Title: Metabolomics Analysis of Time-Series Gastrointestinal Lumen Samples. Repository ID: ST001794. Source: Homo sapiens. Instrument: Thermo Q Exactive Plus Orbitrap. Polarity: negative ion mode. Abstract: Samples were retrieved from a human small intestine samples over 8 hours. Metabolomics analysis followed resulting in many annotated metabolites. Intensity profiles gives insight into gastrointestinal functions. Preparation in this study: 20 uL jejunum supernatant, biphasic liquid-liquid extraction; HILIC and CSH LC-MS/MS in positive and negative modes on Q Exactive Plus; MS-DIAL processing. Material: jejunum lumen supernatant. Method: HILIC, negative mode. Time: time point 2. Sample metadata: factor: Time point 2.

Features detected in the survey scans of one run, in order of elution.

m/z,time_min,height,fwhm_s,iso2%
124.039,1.56,8.5e4,2,-
102.955,1.56,7.4e4,2,-
95.023,1.57,1.4e5,2,-
92.926,1.57,1.7e5,1,-
157.049,1.57,8.0e4,4,-
119.945,1.57,1.2e5,4,-
279.071,1.58,1.5e5,7,-
135.009,1.58,5.7e4,6,-
269.042,1.58,1.1e5,8,-
160.934,1.58,2.5e5,51,-
132.866,1.59,4.6e5,1,-
84.007,1.59,1.4e5,2,-
102.955,1.59,8.8e4,3,-
199.027,1.59,5.5e4,2,-
112.984,1.59,4.6e5,2,-
109.039,1.59,1.8e5,2,-
159.937,1.60,6.6e4,51,-
87.018,1.60,5.3e4,1,-
132.866,1.61,4.5e5,2,-
166.061,1.61,1.6e5,4,-
123.055,1.61,1.3e5,4,-
87.018,1.61,7.6e4,1,-
84.007,1.62,1.8e5,2,-
112.984,1.62,4.8e5,1,-
92.926,1.62,2.5e5,3,-
134.893,1.62,1.7e5,4,-
113.925,1.63,8.4e4,21,-
213.878,1.63,1.1e5,51,-
112.984,1.63,4.8e5,1,-
132.866,1.63,4.4e5,1,-
92.926,1.63,2.7e5,3,-
84.007,1.63,2.0e5,11,-
140.984,1.63,1.1e5,19,-
116.919,1.63,1.9e5,15,-
117.054,1.63,1.1e5,2,-
177.911,1.63,6.8e4,48,-
161.044,1.65,2.8e5,3,-
207.050,1.65,2.5e5,2,-
197.021,1.65,2.1e5,2,-
101.932,1.65,3.1e5,9,-
199.018,1.65,6.7e4,3,-
174.084,1.66,1.1e5,5,-
132.866,1.66,4.4e5,1,-
134.893,1.66,1.5e5,5,-
98.905,1.66,6.7e4,23,-
89.023,1.67,4.4e5,7,-
195.062,1.67,9.7e4,6,-
129.018,1.68,1.5e5,1,-
132.866,1.68,4.3e5,1,-
83.023,1.68,1.2e5,1,-
82.952,1.68,3.1e5,2,-
167.045,1.68,2.6e5,4,2
84.950,1.68,1.2e5,4,-
98.937,1.69,1.3e5,6,-
219.050,1.69,8.5e4,2,-
258.991,1.69,5.7e4,5,-
61.987,1.70,5.0e5,5,-
132.866,1.70,4.6e5,5,-
197.044,1.70,1.1e5,3,-
100.959,1.70,5.9e4,10,-
83.023,1.70,1.4e5,2,-
96.958,1.71,1.1e5,5,-
85.028,1.72,3.8e5,3,-
112.984,1.72,4.0e5,3,-
65.013,1.72,2.5e5,3,-
83.023,1.73,1.3e5,2,-
98.937,1.73,1.3e5,2,-
181.990,1.73,8.5e4,3,-
92.926,1.74,2.4e5,4,-
89.023,1.74,3.6e5,2,-
186.112,1.75,3.7e5,3,-
84.950,1.75,8.8e4,3,-
65.013,1.76,2.8e5,3,-
112.984,1.76,4.1e5,2,-
139.005,1.76,1.9e5,3,-
199.006,1.76,7.2e4,4,-
124.990,1.77,1.2e5,3,-
89.023,1.78,4.1e5,2,-
134.893,1.78,1.8e5,5,-
102.955,1.78,8.1e4,8,-
116.005,1.78,5.2e4,5,-
162.841,1.79,6.3e4,38,-
98.938,1.79,1.1e5,3,-
164.838,1.79,6.2e4,38,-
112.984,1.80,4.3e5,2,-
71.012,1.80,2.2e5,6,-
101.023,1.80,2.1e5,8,-
207.011,1.80,7.0e4,5,-
134.893,1.80,1.8e5,7,-
135.009,1.80,5.5e4,10,-
101.932,1.81,3.0e5,2,-
84.007,1.81,1.9e5,5,-
103.038,1.81,8.2e4,1,-
112.984,1.81,4.3e5,1,-
92.926,1.81,2.4e5,3,-
102.955,1.82,7.6e4,2,-
165.018,1.82,4.3e5,6,-
96.958,1.82,1.3e5,9,-
103.038,1.82,1.3e5,2,-
121.028,1.83,1.4e5,8,-
